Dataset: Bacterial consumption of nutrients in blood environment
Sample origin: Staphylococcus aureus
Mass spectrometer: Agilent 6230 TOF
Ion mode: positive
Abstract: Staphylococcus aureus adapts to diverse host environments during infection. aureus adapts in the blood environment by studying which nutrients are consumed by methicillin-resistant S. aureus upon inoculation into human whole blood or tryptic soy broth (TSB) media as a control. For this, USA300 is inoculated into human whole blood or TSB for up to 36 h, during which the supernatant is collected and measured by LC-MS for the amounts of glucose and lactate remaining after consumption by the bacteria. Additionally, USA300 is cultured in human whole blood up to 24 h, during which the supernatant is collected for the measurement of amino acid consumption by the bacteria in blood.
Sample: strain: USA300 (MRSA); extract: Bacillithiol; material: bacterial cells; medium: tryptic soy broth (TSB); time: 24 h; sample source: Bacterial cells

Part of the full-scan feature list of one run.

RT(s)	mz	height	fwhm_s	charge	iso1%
531	108.071	7.2e3	21	-	-
531	370.220	7.0e3	27	-	-
532	179.088	3.0e4	27	-	-
532	229.130	2.7e4	11	-	-
532	516.243	2.7e4	26	-	-
532	233.074	1.4e4	14	-	-
532	394.352	1.3e4	27	-	-
532	338.341	1.1e4	27	-	-
532	57.014	1.0e4	27	-	-
532	127.009	8.7e3	27	-	-
532	515.163	8.6e3	27	-	-
532	176.008	8.1e3	13	-	-
532	72.075	6.7e3	25	-	-
532	315.166	6.7e3	11	-	-
532	113.100	6.6e3	23	-	-
532	282.278	6.3e3	27	-	-
532	108.942	6.3e3	27	-	-
532	300.194	6.1e3	10	-	-
532	353.119	5.9e3	11	-	-
533	134.111	5.0e4	27	1	10
533	131.111	5.0e4	25	-	-
533	484.256	2.4e4	19	-	-
533	328.284	2.2e4	27	-	-
533	120.096	2.1e4	20	-	-
533	262.179	1.5e4	27	-	-
533	477.205	1.5e4	27	1	28
533	78.085	1.3e4	27	-	-
533	321.133	1.1e4	27	-	-
533	897.347	1.1e4	37	1	57
533	448.254	9.8e3	13	-	-
533	115.079	8.8e3	27	-	-
533	645.273	8.6e3	35	-	-
533	438.379	8.0e3	27	-	-
533	941.373	7.9e3	35	-	-
533	599.365	7.6e3	15	-	-
533	367.031	7.4e3	27	-	-
533	355.201	7.3e3	4	-	-
533	301.174	7.2e3	9	-	-
533	430.243	7.0e3	27	-	-
533	401.268	6.6e3	24	-	-
534	104.100	2.3e4	25	-	-
534	241.107	1.6e4	27	-	-
534	415.282	1.6e4	27	1	33
534	87.085	1.4e4	25	-	-
534	440.213	9.9e3	27	-	-
534	141.026	8.6e3	27	-	-
534	503.336	7.9e3	32	-	-
534	124.009	7.2e3	27	-	-
534	547.361	6.2e3	30	-	-
534	1017.345	6.1e3	33	-	-
534	112.993	5.9e3	19	-	-
535	147.972	5.1e4	27	-	-
535	299.043	4.2e4	27	-	-
535	164.988	3.6e4	27	-	-
535	315.017	2.3e4	21	-	-
535	123.007	2.1e4	27	-	-
535	147.107	2.0e4	10	-	-
535	279.192	1.6e4	8	-	-
535	809.295	1.1e4	32	1	50
535	174.934	1.1e4	27	-	-
535	228.134	8.5e3	9	-	-
535	765.272	7.5e3	32	-	-
535	606.290	7.0e3	9	-	-
535	317.150	6.4e3	9	-	-
535	383.006	6.4e3	13	-	-
536	853.320	1.2e4	35	1	59
536	622.266	1.1e4	10	1	38
536	1061.371	6.4e3	36	-	-
537	98.001	5.0e4	27	-	-
537	140.025	3.8e4	24	-	-
537	371.246	1.6e4	8	-	-
537	190.908	1.6e4	13	-	-
537	103.123	1.5e4	27	-	-
537	279.061	1.4e4	27	-	-
537	459.310	1.2e4	19	-	-
537	365.162	9.9e3	27	-	-
537	258.898	8.4e3	16	-	-
537	689.297	7.4e3	33	-	-
537	601.244	7.0e3	21	-	-
537	372.976	6.2e3	13	-	-
537	733.323	5.8e3	32	-	-
538	162.073	4.4e4	5	-	-
538	394.142	3.5e4	8	-	-
538	186.218	2.5e4	27	-	-
538	182.099	2.4e4	11	-	-
538	112.888	1.9e4	16	-	-
538	124.916	1.0e4	16	-	-
538	114.886	7.6e3	13	-	-
538	269.101	7.1e3	27	-	-
538	624.336	6.8e3	11	-	-
539	294.210	3.7e4	5	-	-
539	277.211	3.1e4	8	-	-
539	112.045	1.6e4	13	-	-
539	264.192	1.5e4	9	-	-
539	416.123	1.5e4	9	-	-
539	517.244	1.4e4	12	-	-
539	278.210	1.3e4	16	-	-
539	432.098	1.0e4	8	-	-
539	350.326	8.8e3	27	-	-
539	485.259	7.8e3	11	-	-
